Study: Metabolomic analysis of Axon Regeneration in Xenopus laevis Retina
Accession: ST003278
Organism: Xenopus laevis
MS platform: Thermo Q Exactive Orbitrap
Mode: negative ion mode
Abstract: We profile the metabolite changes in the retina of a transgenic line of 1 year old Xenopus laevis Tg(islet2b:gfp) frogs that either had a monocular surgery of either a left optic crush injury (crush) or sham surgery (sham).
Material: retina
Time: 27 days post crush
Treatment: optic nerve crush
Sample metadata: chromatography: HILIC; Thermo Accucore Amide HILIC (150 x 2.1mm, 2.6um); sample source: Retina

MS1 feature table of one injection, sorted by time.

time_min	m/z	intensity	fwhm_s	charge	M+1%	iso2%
14.74	96.9209	2.9e3	18	-	-	-
14.74	142.8956	2.9e3	6	-	-	-
14.74	96.9587	2.8e3	7	-	-	-
14.74	241.7578	2.6e3	7	-	-	-
14.76	116.9274	4.1e4	3	-	-	-
14.76	136.8907	3.2e4	4	-	-	-
14.76	144.9225	3.1e4	3	-	-	-
14.76	153.8677	2.8e4	3	-	-	-
14.76	381.1603	2.7e4	3	1	18	-
14.76	421.2269	2.7e4	4	1	19	-
14.76	127.0002	2.4e4	3	-	-	-
14.76	148.0064	2.1e4	3	-	-	-
14.76	167.8359	1.7e4	3	-	-	-
14.76	155.8647	1.7e4	3	-	-	-
14.76	186.1030	1.6e4	3	-	-	-
14.76	169.8328	1.6e4	4	-	-	-
14.76	200.1188	1.4e4	4	-	-	-
14.76	146.9650	1.3e4	5	-	-	-
14.76	166.9147	1.2e4	4	-	-	-
14.76	137.0081	1.0e4	4	-	-	-
14.76	115.9196	9.9e3	4	-	-	-
14.76	135.8937	9.3e3	5	-	-	-
14.76	262.9763	9.0e3	5	-	-	-
14.76	236.0958	8.5e3	6	-	-	-
14.76	173.0843	8.3e3	4	-	-	-
14.76	158.9382	8.2e3	5	-	-	-
14.76	238.9315	7.0e3	5	-	-	-
14.76	171.8314	6.2e3	4	-	-	-
14.76	298.9431	6.1e3	9	-	-	-
14.76	211.9729	5.6e3	6	-	-	-
14.76	240.0046	5.2e3	5	-	-	-
14.76	230.0070	5.1e3	6	-	-	-
14.76	174.8388	4.1e3	8	-	-	-
14.76	213.9701	3.6e3	9	-	-	-
14.76	252.1087	3.1e3	19	-	-	-
14.76	201.0320	2.7e3	10	-	-	-
14.84	84.9499	5.2e4	4	-	-	-
14.84	102.9556	2.3e4	3	-	-	-
14.84	92.9267	2.2e4	4	-	-	-
14.84	119.0338	2.1e4	4	-	-	-
